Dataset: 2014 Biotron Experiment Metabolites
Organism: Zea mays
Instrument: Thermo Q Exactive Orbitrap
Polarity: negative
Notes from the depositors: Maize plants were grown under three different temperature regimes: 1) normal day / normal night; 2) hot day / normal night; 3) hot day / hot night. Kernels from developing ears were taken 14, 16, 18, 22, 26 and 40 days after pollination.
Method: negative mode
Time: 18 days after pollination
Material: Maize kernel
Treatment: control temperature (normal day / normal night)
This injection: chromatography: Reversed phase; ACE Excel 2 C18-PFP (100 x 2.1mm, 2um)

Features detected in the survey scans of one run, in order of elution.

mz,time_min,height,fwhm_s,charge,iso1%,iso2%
517.0543,7.24,4.5e4,4,1,19,-
91.0126,7.24,4.1e4,16,-,-,-
529.1169,7.24,3.3e4,4,-,-,-
349.0695,7.25,4.8e4,4,1,19,41
112.9534,7.25,3.9e4,5,-,-,-
199.0069,7.26,5.2e4,23,-,-,-
413.0701,7.28,3.5e4,4,-,-,-
299.0772,7.28,4.0e5,4,1,17,-
96.9597,7.29,2.1e5,3,-,-,-
530.1508,7.29,2.1e5,5,1,24,6
367.0647,7.29,5.4e4,4,-,-,-
111.0087,7.29,3.6e4,13,-,-,-
190.0541,7.29,8.3e4,4,-,-,-
598.1390,7.30,5.5e4,4,1,35,-
198.0772,7.30,4.9e4,4,-,-,-
316.8963,7.31,4.6e4,105,-,-,-
96.9597,7.31,2.1e5,2,-,-,-
320.8857,7.31,7.7e4,302,-,-,-
206.0458,7.31,6.1e4,4,-,-,-
112.9718,7.32,4.5e4,5,-,-,-
189.0768,7.33,5.2e4,5,-,-,-
219.0872,7.33,4.8e4,5,-,-,-
185.0930,7.33,4.1e4,4,-,-,-
342.0825,7.34,1.5e5,4,1,13,-
388.0880,7.34,7.7e4,4,1,20,-
343.1034,7.34,6.0e4,4,-,-,-
410.0707,7.34,4.8e4,4,-,-,-
112.9538,7.34,4.3e4,9,-,-,-
279.0844,7.34,3.6e4,3,-,-,-
96.9597,7.35,2.1e5,4,-,-,-
113.0167,7.35,4.0e4,5,-,-,-
89.0240,7.36,1.8e5,22,-,-,-
161.0820,7.36,5.7e4,5,-,-,-
427.0851,7.37,5.9e4,4,1,21,-
360.1016,7.37,3.5e4,4,-,-,-
129.0558,7.39,1.1e5,4,-,-,-
154.9282,7.40,7.2e4,153,-,-,-
258.9158,7.41,2.3e5,530,1,6,-
153.0191,7.41,6.4e4,5,-,-,-
234.9118,7.42,4.2e4,118,-,-,-
514.8926,7.42,4.0e4,48,-,-,-
530.1506,7.43,2.1e5,5,1,22,-
259.1293,7.43,3.8e4,5,-,-,-
226.9272,7.44,1.0e5,464,-,-,-
598.1390,7.44,4.7e4,5,1,26,-
264.0540,7.44,3.9e4,3,-,-,-
332.0586,7.44,1.3e5,4,1,10,36
410.0747,7.44,1.2e5,5,1,14,-
296.0819,7.44,7.9e4,4,-,-,-
368.8891,7.44,4.8e4,58,-,-,-
129.0556,7.45,2.4e5,9,1,8,-
197.0426,7.45,4.3e4,9,-,-,-
113.0175,7.45,4.3e4,5,-,-,-
326.9027,7.46,1.7e5,284,-,-,-
188.9329,7.46,7.6e4,491,-,-,-
388.8739,7.47,4.0e4,241,-,-,-
146.9610,7.48,1.6e5,26,-,-,-
232.0826,7.48,4.8e4,4,-,-,-
111.0086,7.48,3.8e4,8,-,-,-
78.9585,7.49,3.6e4,36,-,-,-
374.9057,7.49,3.6e4,54,-,-,-
322.9136,7.49,6.0e4,115,-,-,-
440.8891,7.49,4.3e4,60,-,-,-
317.9512,7.50,3.4e4,58,-,-,-
112.9724,7.50,7.3e4,10,-,-,-
333.0178,7.52,7.4e4,4,-,-,-
259.0133,7.52,4.9e4,4,-,-,-
277.1221,7.52,6.8e4,4,-,-,-
343.1034,7.52,3.8e4,4,-,-,-
243.0485,7.53,3.5e5,4,1,8,-
265.0305,7.53,2.0e5,4,1,9,-
329.0872,7.53,1.4e5,5,1,13,-
440.0801,7.53,8.1e4,5,1,20,-
327.0007,7.53,4.9e4,4,-,-,-
96.9597,7.53,2.1e5,14,-,-,-
210.0407,7.53,8.1e4,3,-,-,-
784.1494,7.53,6.3e4,5,1,40,-
372.0935,7.54,3.1e5,6,1,20,4
443.1919,7.54,5.5e4,4,-,-,-
409.1252,7.54,5.2e4,4,1,22,-
80.9742,7.57,7.5e4,620,-,-,-
315.0719,7.57,5.6e4,4,-,-,-
588.0263,7.57,4.8e4,6,-,-,-
414.1032,7.58,3.5e5,4,1,20,4
181.0506,7.58,2.2e5,4,1,12,-
572.0617,7.58,2.1e5,6,1,21,-
482.0920,7.58,2.0e5,4,1,22,-
206.0457,7.58,1.1e5,4,-,-,-
566.0427,7.58,1.0e5,6,-,-,-
361.1116,7.58,7.7e4,4,-,-,-
249.0375,7.58,6.2e4,4,-,-,-
640.0477,7.58,6.0e4,6,-,-,-
634.0307,7.58,4.2e4,6,1,35,-
759.1851,7.59,3.6e5,3,1,36,12
498.0571,7.59,3.3e5,5,1,22,6
466.0756,7.59,2.0e5,5,1,24,-
404.0743,7.59,1.9e5,4,1,25,29
468.0227,7.59,1.4e5,5,1,18,-
526.0556,7.59,1.1e5,6,-,-,-
520.0386,7.59,1.0e5,5,1,25,-
488.0588,7.59,1.0e5,5,1,22,-
494.0438,7.59,6.3e4,5,1,28,35
476.0310,7.59,5.4e4,4,-,-,-
432.0691,7.59,4.3e4,5,-,-,-
426.0573,7.59,2.5e5,5,1,19,30
781.1686,7.59,7.5e4,3,1,43,-
536.0109,7.59,5.5e4,6,1,24,-
827.1739,7.59,5.2e4,3,1,34,-
500.1411,7.59,3.9e4,7,-,-,-
562.0313,7.59,3.5e4,5,-,-,-
391.1225,7.60,8.7e4,5,1,15,-
131.0713,7.60,7.0e4,6,-,-,-
162.0549,7.60,4.0e4,4,-,-,-
594.0428,7.60,4.1e4,6,1,18,-
325.0963,7.61,2.3e5,5,1,19,-
75.0080,7.61,1.2e5,2,-,-,-
248.0593,7.61,4.2e4,5,-,-,-
153.0191,7.62,1.8e5,5,1,8,-
393.0828,7.63,5.1e4,5,-,-,-
225.0767,7.64,6.0e4,4,-,-,-
389.1815,7.66,7.7e4,4,1,20,-
235.9260,7.66,6.3e4,172,-,-,-
78.9585,7.66,3.6e4,40,-,-,-
427.0850,7.67,1.3e5,4,1,18,-
299.0774,7.70,9.1e4,4,1,16,-
486.1611,7.70,3.7e4,4,-,-,-
414.1173,7.70,1.4e5,5,1,16,-
361.1120,7.70,8.5e4,5,-,-,-
318.1089,7.71,4.8e4,8,-,-,-
206.1012,7.72,2.5e5,5,1,7,-
129.9757,7.72,1.2e5,14,-,-,-
410.0628,7.72,1.0e5,5,1,21,-
473.0913,7.72,5.5e4,3,-,-,-
472.0341,7.72,4.8e4,4,-,-,-
478.0515,7.72,4.1e4,6,1,34,-
342.0762,7.73,3.9e5,5,1,22,-
339.0571,7.73,2.8e5,5,1,11,-
203.0822,7.73,1.5e5,5,1,15,-
336.0589,7.73,1.1e5,5,1,21,-
404.0453,7.73,5.7e4,5,1,24,-
407.0452,7.73,5.4e4,5,-,-,-
352.0311,7.73,5.3e4,4,-,-,-
197.9628,7.73,5.1e4,16,-,-,-
398.1089,7.73,4.7e4,5,-,-,-
332.0472,7.73,4.4e4,5,-,-,-
352.1034,7.73,4.0e4,5,-,-,-
401.0274,7.73,3.7e4,5,1,41,-
469.0152,7.73,3.4e4,4,-,-,-
273.0822,7.73,3.4e4,4,-,-,-
113.1101,7.73,3.3e4,7,-,-,-
75.0081,7.74,1.2e5,13,-,-,-
172.0979,7.74,3.4e4,9,-,-,-
127.0149,7.74,1.1e5,99,1,11,-
333.0407,7.74,6.2e4,5,-,-,-
113.0179,7.74,4.1e4,5,-,-,-
405.1377,7.75,9.4e4,4,1,21,-
126.9793,7.77,1.7e5,382,-,-,-
174.9339,7.77,3.3e4,19,-,-,-
96.9597,7.79,2.3e5,20,-,-,-
409.1251,7.79,6.4e4,3,1,17,-
145.0869,7.79,5.4e4,4,-,-,-
455.0970,7.79,4.6e4,5,-,-,-
146.9610,7.79,1.6e5,9,-,-,-
143.0349,7.82,1.4e5,5,-,-,-
111.0086,7.82,8.2e4,7,-,-,-
207.9311,7.82,6.3e4,177,-,-,-
113.0167,7.82,4.0e4,9,-,-,-
401.1090,7.83,6.1e4,3,-,-,-
113.0180,7.83,3.5e4,2,-,-,-
293.1148,7.84,3.3e4,4,-,-,-
174.0555,7.85,1.4e5,4,-,-,-
518.0890,7.85,1.2e5,4,1,27,-
434.0862,7.85,6.3e4,3,1,21,-
406.1253,7.85,4.3e4,4,-,-,-
666.0740,7.85,4.1e4,5,-,-,-
112.9822,7.85,1.0e5,33,-,-,-
742.1133,7.85,5.3e4,4,1,40,-
598.0867,7.85,5.2e4,4,1,35,-
426.1410,7.85,4.2e4,3,1,31,-
674.1240,7.86,1.7e5,4,1,31,9
602.1242,7.86,1.4e5,4,1,23,33
596.1380,7.86,1.4e5,4,1,25,-
748.1283,7.86,1.4e5,5,1,29,6
399.1037,7.86,1.0e5,4,1,15,-
566.1476,7.86,6.4e4,3,1,34,-
664.1260,7.86,6.0e4,5,1,32,-
420.1408,7.86,4.6e4,4,-,-,-
628.1193,7.86,4.4e4,4,-,-,-
764.0934,7.86,4.3e4,5,-,-,-
816.1158,7.86,4.1e4,4,1,32,-
696.1079,7.86,3.7e4,4,-,-,-
561.1564,7.86,3.6e4,2,-,-,-
670.1127,7.86,5.1e4,5,1,33,51
93.0075,7.87,9.9e4,54,-,-,-
361.1133,7.89,1.6e5,3,1,17,-
175.0974,7.89,1.6e5,5,1,8,-
189.8889,7.89,6.6e4,154,-,-,-
243.0846,7.89,3.7e4,4,-,-,-
112.9545,7.89,3.6e4,1,-,-,-
131.0712,7.89,5.2e4,2,-,-,-
468.1503,7.90,2.4e5,5,1,22,-
504.1267,7.90,2.0e5,4,1,18,27
650.1313,7.90,1.3e5,5,1,24,10
572.1137,7.91,3.9e4,5,-,-,-
431.1190,7.91,3.4e4,4,-,-,-
182.9210,7.93,3.5e4,24,-,-,-
92.0065,7.94,2.1e5,36,-,-,-
136.8631,7.94,1.1e5,85,-,-,-
180.9236,7.95,6.0e4,65,-,-,-
215.0921,7.95,3.9e4,5,-,-,-
91.0127,7.96,4.6e4,12,-,-,-
305.0777,7.96,1.5e5,5,1,20,-
166.9077,7.96,3.5e4,25,-,-,-
352.1032,7.97,2.0e5,5,1,18,-
159.0660,7.97,2.0e5,6,1,11,-
398.1087,7.97,6.7e4,5,-,-,-
112.9534,7.97,4.9e4,7,-,-,-
181.0480,7.97,4.1e4,5,-,-,-
112.9724,7.97,6.1e4,6,-,-,-
227.1285,7.97,5.4e4,4,-,-,-
466.0960,7.97,4.6e4,5,-,-,-
420.0914,7.98,4.6e4,5,-,-,-
120.9963,8.00,5.1e4,5,-,-,-
301.0746,8.01,5.4e4,5,1,20,-
162.0560,8.01,8.0e4,5,-,-,-
228.0278,8.01,4.8e4,4,-,-,-
342.0208,8.02,3.5e5,4,1,15,-
296.0149,8.02,2.8e5,4,1,13,-
359.1702,8.02,1.3e5,4,1,22,-
264.0041,8.02,1.1e5,4,-,-,-
435.0815,8.02,6.8e4,2,1,28,-
357.9850,8.02,6.7e4,4,-,-,-
403.9913,8.02,6.3e4,4,1,15,-
304.0229,8.02,6.1e4,4,-,-,-
331.9912,8.02,4.2e4,5,-,-,-
197.9628,8.02,4.2e4,12,-,-,-
233.1030,8.02,4.1e4,6,-,-,-
427.1582,8.02,4.0e4,5,-,-,-
163.0431,8.02,3.9e4,3,-,-,-
266.0009,8.02,3.7e4,3,-,-,-
413.0980,8.02,3.3e4,2,-,-,-
364.0026,8.03,1.1e5,5,1,15,-
289.9982,8.03,1.0e5,4,1,15,-
410.0075,8.03,9.0e4,5,-,-,-
336.0032,8.03,6.9e4,5,-,-,-
242.0223,8.03,6.3e4,4,-,-,-
326.0044,8.03,5.5e4,4,-,-,-
431.9897,8.03,4.3e4,4,-,-,-
373.9573,8.03,3.4e4,4,-,-,-
425.9724,8.03,3.3e4,4,-,-,-
305.9706,8.03,5.3e4,4,-,-,-
137.0243,8.04,3.5e5,5,1,8,-
416.0745,8.07,3.6e4,6,-,-,-
157.0503,8.08,3.5e5,5,1,10,-
112.9542,8.08,4.6e4,5,-,-,-
113.0606,8.08,3.4e4,5,-,-,-
112.9822,8.09,9.5e4,15,-,-,-
225.0380,8.09,4.0e4,4,-,-,-
199.0584,8.10,1.2e5,5,1,9,-
140.9861,8.10,4.5e4,51,-,-,-
393.1422,8.10,4.2e4,3,-,-,-
227.1284,8.10,7.8e4,4,-,-,-
96.9597,8.11,2.0e5,12,-,-,-
327.1085,8.11,7.4e4,8,-,-,-
367.1029,8.12,2.8e5,5,1,16,-
75.0080,8.12,1.2e5,23,-,-,-
435.0901,8.12,5.3e4,4,-,-,-
132.8678,8.14,3.9e5,92,-,-,-
204.9563,8.14,8.6e4,467,-,-,-
566.1283,8.14,1.6e5,5,1,20,-
568.0755,8.14,7.3e4,4,1,25,-
634.1145,8.14,5.8e4,6,1,35,-
440.8890,8.14,4.5e4,142,-,-,-
644.1147,8.15,1.4e5,5,1,36,10
415.1602,8.15,1.1e5,4,1,25,-
531.1469,8.15,7.1e4,3,1,28,-
532.1211,8.15,3.3e4,4,-,-,-
572.1136,8.16,1.6e5,4,1,26,34
718.1187,8.16,8.9e4,4,1,21,-
640.1033,8.16,6.7e4,4,-,-,-
558.1208,8.16,3.6e4,4,-,-,-
536.1371,8.16,9.4e4,5,1,27,-
636.0633,8.16,4.0e4,5,-,-,-
352.1032,8.17,1.6e5,4,1,23,-
628.1872,8.17,4.0e4,3,-,-,-
219.8928,8.18,4.0e4,23,-,-,-
420.0916,8.18,3.7e4,3,-,-,-
134.8650,8.18,2.3e5,89,-,-,-
680.1408,8.19,1.2e5,5,1,31,-
534.1380,8.19,8.1e4,5,1,33,-
498.1611,8.19,7.0e4,6,1,29,-
351.1291,8.20,4.6e4,5,-,-,-
399.1038,8.20,3.7e4,6,-,-,-
130.0660,8.20,3.7e4,5,-,-,-
372.0848,8.21,3.2e5,5,1,16,29
176.9602,8.21,7.6e4,287,-,-,-
424.0852,8.21,6.5e4,5,1,23,21
174.0556,8.21,1.9e5,5,-,-,-
518.0879,8.21,8.1e4,5,1,22,-
434.0854,8.21,6.4e4,5,-,-,-
203.0924,8.21,4.1e4,8,-,-,-
165.0192,8.22,2.0e5,20,1,9,-
112.9724,8.22,6.9e4,17,-,-,-
140.9861,8.22,4.0e4,13,-,-,-
146.9610,8.22,1.9e5,28,-,-,-
470.0917,8.22,6.0e4,5,1,21,-
448.1089,8.23,1.2e5,4,1,23,-
402.1035,8.23,1.0e5,4,1,15,-
112.9539,8.23,4.5e4,4,-,-,-
197.0816,8.24,3.4e4,6,-,-,-
96.9597,8.25,2.1e5,2,-,-,-
112.9822,8.25,1.1e5,6,-,-,-
355.1036,8.25,1.0e5,5,-,-,-
226.9661,8.27,8.2e4,263,-,-,-
196.0613,8.28,5.5e4,5,-,-,-
521.0883,8.28,3.3e4,5,-,-,-
146.9610,8.28,1.7e5,4,-,-,-
453.1006,8.28,1.5e5,5,1,21,-
443.1144,8.28,4.6e4,5,-,-,-
375.1272,8.29,1.7e5,5,1,15,-
421.0902,8.29,3.6e4,4,-,-,-
470.0702,8.29,3.3e4,4,-,-,-
508.0681,8.29,2.5e5,5,1,18,-
502.0514,8.29,6.5e4,5,-,-,-
570.0391,8.29,4.5e4,3,-,-,-
408.0694,8.30,8.6e4,3,1,18,32
499.1079,8.30,7.5e4,5,1,36,-
566.1283,8.30,6.5e4,4,1,33,-
164.0351,8.30,4.7e4,5,-,-,-
430.0514,8.30,4.3e4,4,-,-,-
644.1147,8.31,7.6e4,5,-,-,-
576.0568,8.31,6.6e4,4,1,28,-
536.1372,8.31,5.9e4,5,1,27,-
504.1268,8.31,2.3e5,5,1,26,32
651.1350,8.31,9.0e4,5,1,26,-
572.1139,8.31,6.9e4,6,1,34,33
634.1149,8.31,3.4e4,5,-,-,-
353.0513,8.32,1.1e5,5,1,18,-
718.1190,8.32,6.4e4,5,1,28,-
90.9938,8.32,4.4e4,10,-,-,-
533.0931,8.32,4.2e4,8,1,33,-
551.1031,8.33,3.5e4,8,-,-,-
787.2661,8.34,3.6e4,3,1,36,-
110.0247,8.35,4.1e4,292,-,-,-
186.1135,8.36,2.0e5,5,1,12,-
528.1716,8.37,9.4e4,7,1,32,-
78.9585,8.38,3.5e4,19,-,-,-
96.9597,8.38,1.9e5,8,-,-,-
75.0080,8.39,1.2e5,12,-,-,-
213.9638,8.39,3.6e4,10,-,-,-
113.0170,8.42,4.8e4,9,-,-,-
89.0240,8.42,1.8e5,61,-,-,-
96.9597,8.43,2.1e5,5,-,-,-
260.0358,8.43,3.7e4,8,-,-,-
247.1185,8.44,4.9e4,5,-,-,-
146.9610,8.44,1.8e5,11,-,-,-
322.9135,8.44,6.2e4,128,-,-,-
179.0348,8.45,5.1e4,5,-,-,-
113.0178,8.45,4.5e4,2,-,-,-
112.9546,8.45,4.0e4,2,-,-,-
82.9713,8.45,3.5e4,295,-,-,-
289.0718,8.46,9.0e4,4,1,19,-
384.1301,8.46,5.6e4,4,1,18,-
75.0081,8.47,1.2e5,4,-,-,-
113.0164,8.47,4.0e4,2,-,-,-
338.1239,8.47,3.9e4,5,-,-,-
383.0612,8.47,9.1e4,6,1,21,-
159.0660,8.48,4.8e4,6,-,-,-
112.9534,8.48,4.6e4,3,-,-,-
113.0173,8.51,4.3e4,4,-,-,-
719.1927,8.51,9.9e4,15,-,-,-
213.0741,8.52,4.9e4,5,-,-,-
146.9610,8.53,1.7e5,3,-,-,-
145.0869,8.53,1.7e5,5,-,-,-
91.0126,8.53,4.4e4,15,-,-,-
130.9924,8.53,3.9e4,42,-,-,-
96.9597,8.53,2.2e5,5,-,-,-
302.1139,8.54,2.3e5,5,1,16,-
370.1018,8.54,6.4e4,5,-,-,-
185.0816,8.54,3.3e4,9,-,-,-
280.0203,8.55,4.1e5,5,1,12,-
326.0255,8.55,3.4e5,5,1,17,-
348.0078,8.55,1.7e5,5,1,15,-
146.0611,8.55,1.6e5,5,1,10,-
394.0122,8.55,8.9e4,4,1,15,-
341.9907,8.55,7.0e4,5,-,-,-
274.0031,8.55,6.9e4,4,-,-,-
409.9781,8.55,6.1e4,5,-,-,-
315.9962,8.55,6.1e4,5,-,-,-
477.9646,8.55,3.5e4,4,-,-,-
371.0980,8.55,1.6e5,4,1,17,-
320.0086,8.55,9.5e4,5,1,21,-
415.9943,8.55,5.9e4,5,1,20,-
387.9956,8.55,4.9e4,4,-,-,-
720.1967,8.55,4.0e4,15,-,-,-
75.0081,8.56,1.1e5,4,-,-,-
112.9725,8.56,6.1e4,4,-,-,-
289.9755,8.56,4.4e4,4,-,-,-
248.0091,8.56,3.7e4,4,-,-,-
357.9628,8.56,3.7e4,4,-,-,-
